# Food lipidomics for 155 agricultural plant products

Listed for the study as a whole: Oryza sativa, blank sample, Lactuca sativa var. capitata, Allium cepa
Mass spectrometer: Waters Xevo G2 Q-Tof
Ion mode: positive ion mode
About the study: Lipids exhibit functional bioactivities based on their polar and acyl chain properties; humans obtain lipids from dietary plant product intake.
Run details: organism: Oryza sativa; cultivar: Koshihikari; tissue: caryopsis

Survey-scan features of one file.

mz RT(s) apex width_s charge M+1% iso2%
650.4384 138 6.9e2 7 - - -
217.1045 138 6.2e2 5 - - -
280.2625 138 1.0e3 4 - - -
151.0933 138 9.6e2 4 - - -
283.1570 138 8.4e2 1 - - -
335.2175 138 6.5e2 5 - - -
251.1813 138 1.2e3 1 - - -
391.2839 138 1.2e3 12 - - -
213.1145 138 1.0e3 3 - - -
134.1189 138 8.1e2 7 - - -
237.1457 138 8.0e2 6 - - -
227.2039 138 7.4e2 8 - - -
205.0863 138 1.7e3 15 - - -
253.1422 138 1.1e3 6 - - -
141.0908 138 8.7e2 4 - - -
269.1409 138 8.7e2 2 - - -
153.0906 138 8.6e2 5 - - -
274.1662 138 8.1e2 3 - - -
288.1854 138 7.9e2 6 - - -
119.0877 138 7.8e2 6 - - -
215.1258 138 7.7e2 2 - - -
391.2763 139 1.0e3 6 - - -
201.1112 139 9.8e2 12 - - -
253.1471 139 7.4e2 5 - - -
225.1120 139 1.0e3 8 - - -
255.1560 139 8.8e2 5 - - -
187.0974 139 7.5e2 13 - - -
195.1036 139 6.7e2 10 - - -
267.1530 139 1.3e3 8 - - -
197.1531 139 7.5e2 7 - - -
269.1719 139 6.6e2 4 - - -
245.2270 140 1.6e3 4 - - -
255.1610 140 1.2e3 13 - - -
283.2595 140 9.4e2 6 - - -
361.2978 141 1.8e3 3 - - -
183.1007 141 1.8e3 15 - - -
155.1071 141 1.4e3 32 - - -
239.1295 141 8.0e2 5 - - -
199.1680 141 6.5e2 4 - - -
227.1997 141 6.1e2 6 - - -
101.0603 143 6.1e2 12 - - -
676.4490 143 8.0e2 8 - - -
211.1415 143 7.3e2 7 - - -
151.1133 143 7.2e2 5 - - -
185.0791 143 6.0e2 4 - - -
170.1264 143 1.3e3 6 - - -
269.2476 143 1.1e3 10 - - -
245.1379 143 6.1e2 19 - - -
353.3396 143 1.5e3 8 - - -
285.1694 143 6.8e2 7 - - -
269.1716 143 6.8e2 5 - - -
129.0944 144 8.5e2 6 - - -
101.0578 144 8.3e2 4 - - -
235.1358 144 7.6e2 4 - - -
275.2582 144 7.1e2 2 - - -
285.1741 144 6.6e2 4 - - -
195.1210 145 7.3e2 2 - - -
546.3554 145 7.2e2 3 1 37 -
203.0941 145 6.1e2 8 - - -
272.1468 145 8.5e2 5 - - -
205.0879 146 1.3e3 19 - - -
262.1670 146 9.2e2 10 - - -
255.1237 146 7.4e2 7 - - -
245.1333 146 6.4e2 4 - - -
171.1494 147 1.2e3 20 - - -
271.2774 147 8.6e2 3 - - -
141.0919 147 8.0e2 8 - - -
290.1602 147 7.7e2 3 - - -
187.1006 147 6.7e2 5 - - -
130.1584 147 6.2e2 4 - - -
293.1710 147 6.1e2 2 - - -
525.3833 147 1.7e3 2 - - -
229.1402 147 7.7e2 3 - - -
227.2047 147 6.0e2 3 - - -
173.0807 147 1.0e3 3 - - -
211.1016 147 7.8e2 4 - - -
213.1110 148 1.4e3 7 - - -
225.1129 148 1.2e3 2 - - -
209.1174 148 1.2e3 12 - - -
241.1458 148 9.8e2 3 - - -
193.1220 148 7.2e2 13 - - -
255.1916 148 6.7e2 8 - - -
283.2719 148 6.6e2 3 - - -
218.1378 148 6.0e2 2 - - -
229.1434 148 1.3e3 26 - - -
385.1221 148 6.7e2 3 - - -
245.1373 148 6.5e2 2 - - -
304.1756 148 6.1e2 3 - - -
197.1550 148 6.1e2 3 - - -
171.1024 148 1.0e3 14 - - -
193.1347 148 7.8e2 2 - - -
139.0746 148 6.2e2 6 - - -
253.1771 148 6.0e2 4 - - -
181.1221 148 6.0e2 10 - - -
227.2003 149 9.4e2 4 - - -
253.1444 149 7.5e2 2 - - -
235.1712 149 6.5e2 2 - - -
167.1070 149 1.0e3 13 - - -
155.1108 149 9.6e2 4 - - -
311.2968 149 8.4e2 3 - - -
283.2616 149 7.8e2 1 - - -
368.3164 149 1.5e3 2 1 36 -
171.0993 149 1.1e3 2 - - -
185.0822 149 8.2e2 3 - - -
187.0908 149 6.5e2 2 - - -
153.0919 149 1.0e3 18 - - -
139.0774 149 1.0e3 21 - - -
271.1552 149 9.3e2 2 - - -
139.0439 149 8.8e2 2 - - -
246.1736 149 8.6e2 3 - - -
195.1002 149 6.9e2 6 - - -
215.1595 150 7.5e2 1 - - -
295.1918 150 6.9e2 2 - - -
211.0949 150 6.0e2 2 - - -
213.1461 150 6.8e2 1 - - -
165.0903 150 6.5e2 4 - - -
253.1808 150 6.5e2 2 - - -
299.2606 150 6.2e2 2 - - -
271.2746 150 1.5e3 6 - - -
255.1974 150 6.3e2 4 - - -
550.3773 150 6.2e2 2 - - -
187.0973 150 6.1e2 3 - - -
246.1691 150 9.4e2 7 - - -
197.1565 150 6.6e2 3 - - -
139.0486 151 1.4e3 3 - - -
269.2451 151 1.1e3 2 - - -
253.1416 151 9.7e2 5 - - -
197.1160 151 8.3e2 8 - - -
185.1149 151 7.6e2 5 - - -
211.1319 151 1.6e3 13 - - -
354.3320 151 8.9e2 5 - - -
139.0739 151 7.5e2 2 - - -
215.1293 151 6.1e2 5 - - -
239.1296 151 6.0e2 2 - - -
179.1064 151 5.9e2 14 - - -
151.0967 151 1.2e3 4 - - -
271.1875 151 1.0e3 1 - - -
155.0702 151 9.1e2 6 - - -
146.9807 151 8.7e2 6 - - -
241.1440 151 7.6e2 4 - - -
269.1740 151 7.5e2 6 - - -
193.1431 151 7.4e2 2 - - -
309.2231 151 6.3e2 2 - - -
353.3396 151 1.5e3 6 - - -
171.1029 151 1.5e3 7 - - -
269.2492 151 1.2e3 4 - - -
260.1511 151 1.1e3 16 - - -
288.1807 151 1.1e3 3 - - -
245.1378 151 7.0e2 3 - - -
199.1699 151 6.9e2 5 - - -
243.1244 151 6.7e2 5 - - -
211.0936 152 6.5e2 2 - - -
336.3292 152 6.4e2 6 - - -
304.1787 152 8.1e2 3 - - -
276.1817 153 5.9e2 3 - - -
123.0812 153 1.2e3 14 - - -
213.1474 153 8.2e2 13 - - -
337.2932 153 8.0e2 5 - - -
239.1208 154 1.8e3 3 - - -
195.1378 154 7.0e2 4 - - -
274.1612 154 6.9e2 5 - - -
229.1071 154 6.8e2 7 - - -
237.1455 154 6.5e2 6 - - -
251.1872 155 9.4e2 15 - - -
129.1025 155 9.3e2 22 - - -
139.1121 155 6.0e2 8 - - -
234.1331 156 1.0e3 2 - - -
227.1657 156 8.0e2 5 - - -
262.1649 156 6.7e2 5 - - -
271.1544 156 6.5e2 5 - - -
127.0772 156 6.1e2 9 - - -
227.2001 156 7.3e2 14 - - -
171.0986 156 6.5e2 4 - - -
144.9854 156 9.6e2 2 - - -
137.0959 156 8.6e2 4 - - -
187.0953 156 7.2e2 9 - - -
259.1176 156 6.6e2 3 - - -
197.1219 157 1.2e3 5 - - -
318.1928 157 6.1e2 9 - - -
243.1225 157 8.5e2 7 - - -
201.1139 157 7.7e2 8 - - -
193.1461 157 8.8e2 2 - - -
269.1356 157 8.7e2 6 - - -
241.1441 157 8.6e2 3 - - -
165.0924 157 6.0e2 4 - - -
363.3092 158 1.1e3 6 - - -
123.0788 158 1.0e3 6 - - -
353.3414 158 9.0e2 8 - - -
239.1349 158 6.5e2 4 - - -
183.1420 158 7.6e2 3 - - -
217.1082 158 7.1e2 2 - - -
285.1716 158 6.9e2 8 - - -
146.9796 158 6.1e2 8 - - -
211.0952 159 8.0e2 10 - - -
255.1973 159 6.8e2 4 - - -
260.1465 159 1.2e3 6 - - -
171.1486 159 1.2e3 14 - - -
113.0604 159 7.9e2 3 - - -
735.5770 160 1.7e3 3 - - -
719.5954 160 1.1e3 3 - - -
